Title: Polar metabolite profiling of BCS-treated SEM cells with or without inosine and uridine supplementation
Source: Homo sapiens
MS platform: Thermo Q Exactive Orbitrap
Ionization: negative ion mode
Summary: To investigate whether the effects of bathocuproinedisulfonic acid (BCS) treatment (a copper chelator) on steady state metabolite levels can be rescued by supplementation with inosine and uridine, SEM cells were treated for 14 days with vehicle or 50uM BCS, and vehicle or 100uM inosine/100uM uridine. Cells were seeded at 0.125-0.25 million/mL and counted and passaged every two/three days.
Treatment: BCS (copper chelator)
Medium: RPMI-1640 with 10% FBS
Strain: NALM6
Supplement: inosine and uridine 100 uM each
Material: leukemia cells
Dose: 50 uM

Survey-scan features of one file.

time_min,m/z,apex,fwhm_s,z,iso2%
7.76,364.057,2.6e6,15,-,-
7.76,226.013,2.1e6,24,-,-
7.78,357.067,2.0e6,10,-,-
7.78,278.998,2.0e6,10,-,-
7.80,175.019,3.8e6,10,-,-
7.81,337.058,7.8e6,18,1,-
7.81,96.970,5.8e6,25,-,-
7.81,98.967,2.2e6,31,-,-
7.83,349.058,6.4e6,21,1,-
7.87,168.014,2.7e6,10,-,-
7.89,96.970,5.4e6,8,-,-
7.89,265.056,4.9e6,16,1,-
7.89,139.986,2.4e6,20,-,-
7.97,435.078,3.0e6,15,1,-
7.97,249.025,2.7e6,49,-,-
7.99,339.057,4.0e6,31,-,-
7.99,662.103,2.5e6,10,1,-
8.01,169.015,3.7e6,11,1,-
8.01,347.043,2.4e6,16,-,-
8.03,145.063,3.3e7,9,1,-
8.03,127.053,2.6e6,9,-,-
8.04,245.030,5.3e6,15,1,-
8.06,375.037,1.1e7,9,1,-
8.08,175.008,3.3e6,16,-,-
8.08,119.036,3.1e6,17,-,-
8.10,87.009,2.1e7,6,-,-
8.10,175.016,1.7e7,19,-,-
8.10,192.024,2.5e6,18,-,-
8.12,101.025,5.1e6,19,-,-
8.12,322.021,2.4e6,21,-,-
8.14,124.009,1.1e8,14,1,4
8.16,300.039,4.9e7,16,1,5
8.16,175.089,1.1e7,10,-,-
8.16,249.022,4.6e6,10,-,-
8.16,85.029,2.8e6,13,-,-
8.16,174.960,2.8e6,13,-,-
8.16,499.050,2.1e6,8,-,-
8.20,86.001,3.6e6,11,-,-
8.22,174.964,1.7e7,14,-,-
8.22,175.042,4.0e6,6,-,-
8.22,83.014,2.9e6,7,-,-
8.22,131.036,2.4e6,23,-,-
8.22,173.925,2.0e6,14,-,-
8.24,175.010,6.5e6,21,-,-
8.24,175.005,3.0e6,23,-,-
8.25,174.018,1.1e7,36,-,-
8.25,71.014,5.4e6,17,-,-
8.25,175.054,3.2e6,18,-,-
8.27,175.036,1.4e7,30,-,-
8.27,113.026,8.2e6,33,-,-
8.27,211.002,3.4e6,33,-,-
8.29,175.018,4.4e7,14,1,2
8.29,175.086,1.4e7,9,-,-
8.31,351.057,1.6e8,30,1,4
8.31,177.030,6.3e7,32,1,-
8.31,175.040,6.6e6,14,-,-
8.31,116.008,6.3e6,30,-,-
8.31,86.001,3.6e6,11,-,-
8.33,375.003,2.8e6,18,-,-
8.35,175.034,4.1e7,32,-,-
8.37,359.043,4.6e7,39,1,4
8.37,87.009,3.4e7,29,1,-
8.37,127.005,1.5e7,16,-,-
8.37,358.046,1.4e7,37,-,-
8.37,253.002,2.9e6,14,-,-
8.37,169.993,2.2e6,76,-,-
8.39,175.026,5.1e9,32,1,-
8.39,115.005,1.2e8,32,-,-
8.39,112.989,4.0e6,44,-,-
8.41,213.982,6.9e6,68,-,-
8.41,176.021,2.9e6,26,-,-
8.43,175.019,6.2e7,13,1,-
8.43,373.039,1.1e7,32,-,-
8.45,175.088,1.6e7,8,1,-
8.46,175.002,3.8e6,27,-,-
8.48,146.047,3.7e7,5,1,-
8.48,174.966,9.3e6,8,-,-
8.48,534.122,8.0e6,13,-,-
8.48,99.009,4.6e6,42,-,-
8.48,86.001,3.7e6,9,-,-
8.50,175.011,7.9e6,13,-,-
8.52,175.043,4.2e6,16,-,-
8.52,175.044,4.0e6,14,-,-
8.52,101.025,3.3e6,46,-,-
8.54,157.015,2.0e6,34,-,-
8.56,146.047,7.1e7,10,1,1
8.56,128.037,1.4e7,11,1,-
8.56,155.000,3.7e6,30,-,-
8.56,175.006,2.6e6,19,-,-
8.58,129.021,1.5e7,37,-,-
8.58,390.081,3.3e6,11,1,-
8.58,182.010,3.2e6,48,-,-
8.60,277.056,8.0e6,32,1,-
8.60,111.010,4.6e6,56,-,-
8.60,229.977,2.6e6,13,-,-
8.62,406.008,4.5e6,13,1,-
8.62,214.049,3.8e6,15,-,-
8.62,323.062,2.9e6,28,-,-
8.62,321.046,2.7e6,15,-,-
8.64,408.059,3.5e6,11,1,-
8.64,305.051,2.1e6,16,-,-
8.66,198.991,3.5e6,49,-,-
8.66,104.036,2.0e6,11,-,-
8.67,367.052,2.5e7,44,1,4
8.67,138.021,2.5e6,21,-,-
8.71,197.987,4.0e7,59,-,-
8.71,199.983,1.9e6,57,-,-
8.73,503.054,6.8e7,14,1,7
8.73,153.998,3.6e7,16,-,-
8.73,304.061,2.9e7,14,1,4
8.73,506.058,1.0e7,14,1,10
8.73,307.065,4.1e6,13,1,-
8.77,87.009,8.4e6,14,-,-
8.79,675.072,4.3e6,10,1,14
8.81,347.039,7.5e7,15,1,3
8.81,566.979,3.2e6,14,1,-
8.83,171.008,1.1e8,13,1,-
8.83,343.020,2.8e7,10,1,-
8.83,363.033,5.4e6,32,1,-
8.83,355.024,2.0e6,15,-,-
8.85,75.009,6.8e6,6,-,-
8.85,78.959,2.4e6,14,-,-
8.90,435.078,9.4e6,16,1,6
8.90,374.041,4.5e6,32,-,-
8.92,89.024,2.4e6,31,-,-
8.94,375.038,1.8e7,30,1,3
8.98,393.048,8.7e6,30,1,-
8.98,99.009,2.9e6,12,-,-
8.98,392.052,2.2e6,33,-,-
9.00,94.981,3.3e6,37,-,-
9.04,87.009,8.1e6,5,-,-
9.04,111.010,4.2e6,5,-,-
9.06,426.022,4.6e6,20,1,-
9.12,73.029,2.1e6,7,-,-
9.13,117.021,4.2e7,14,1,1
9.13,606.074,7.1e6,14,1,5
9.13,99.009,6.5e6,6,-,-
9.13,339.057,6.3e6,17,1,3
9.13,365.053,3.7e6,13,1,-
9.13,85.029,3.5e6,9,-,-
9.17,128.037,4.5e6,52,-,-
9.17,381.044,3.5e6,16,1,-
9.17,130.024,3.4e6,9,-,-
9.19,87.009,2.5e7,9,-,-
9.19,385.062,1.7e7,29,1,3
9.19,426.955,4.9e6,28,1,9
9.21,361.018,3.3e6,15,1,-
9.23,111.010,1.2e7,10,-,-
9.23,85.029,5.6e6,6,-,-
9.23,379.028,1.9e6,14,-,-
9.25,71.014,2.4e6,12,-,-
9.27,341.073,3.7e6,31,-,-
9.27,75.009,2.2e6,5,-,-
9.29,427.054,3.4e7,25,1,4
9.29,165.041,1.1e7,27,1,2
9.29,99.009,1.0e7,9,-,-
9.29,135.031,6.9e6,28,-,-
9.29,390.036,6.3e6,36,-,-
9.29,83.014,3.1e6,9,-,-
9.29,523.072,2.1e6,16,1,-
9.31,347.040,3.2e7,16,1,2
9.31,89.024,2.7e6,21,-,-
9.33,191.021,1.3e8,25,1,1
9.33,147.031,1.1e8,29,1,1
9.33,409.043,5.3e7,27,1,-
9.33,209.031,4.5e7,23,1,2
9.33,391.032,2.6e7,30,1,3
9.33,401.057,1.9e7,20,1,-
9.33,419.068,1.5e7,18,1,4
9.33,426.057,8.6e6,24,-,-
9.33,539.066,6.7e6,14,1,5
9.33,148.035,6.4e6,29,1,-
9.33,557.078,4.6e6,14,1,-
9.33,425.003,2.0e6,18,1,-
9.35,129.021,8.9e7,29,1,1
9.35,383.047,1.3e7,20,-,-
9.35,408.047,1.3e7,27,-,-
9.36,87.009,3.5e7,5,-,-
9.38,111.010,1.7e7,21,1,-
9.38,71.014,2.5e6,16,-,-
9.38,105.020,2.4e6,8,-,-
9.40,87.009,3.5e7,10,-,-
9.40,101.025,8.9e6,21,-,-
9.46,89.024,2.0e6,14,-,-
9.48,96.970,3.2e6,6,-,-
9.50,207.015,2.3e7,17,1,3
9.50,163.026,2.3e7,17,1,1
9.50,277.943,1.2e7,20,1,2
9.50,101.025,6.8e6,5,-,-
9.52,425.038,1.9e7,36,1,-
9.52,407.027,1.8e7,22,1,-
9.52,75.009,1.5e7,17,1,-
9.52,424.041,4.9e6,35,-,-
9.52,406.031,4.6e6,35,-,-
9.52,94.981,3.8e6,43,-,-
9.61,96.970,1.0e7,15,-,-
9.65,175.026,5.0e8,5,1,1
9.65,367.052,2.3e7,5,1,3
9.65,115.005,1.2e7,5,-,-
9.65,385.062,1.2e7,5,1,-
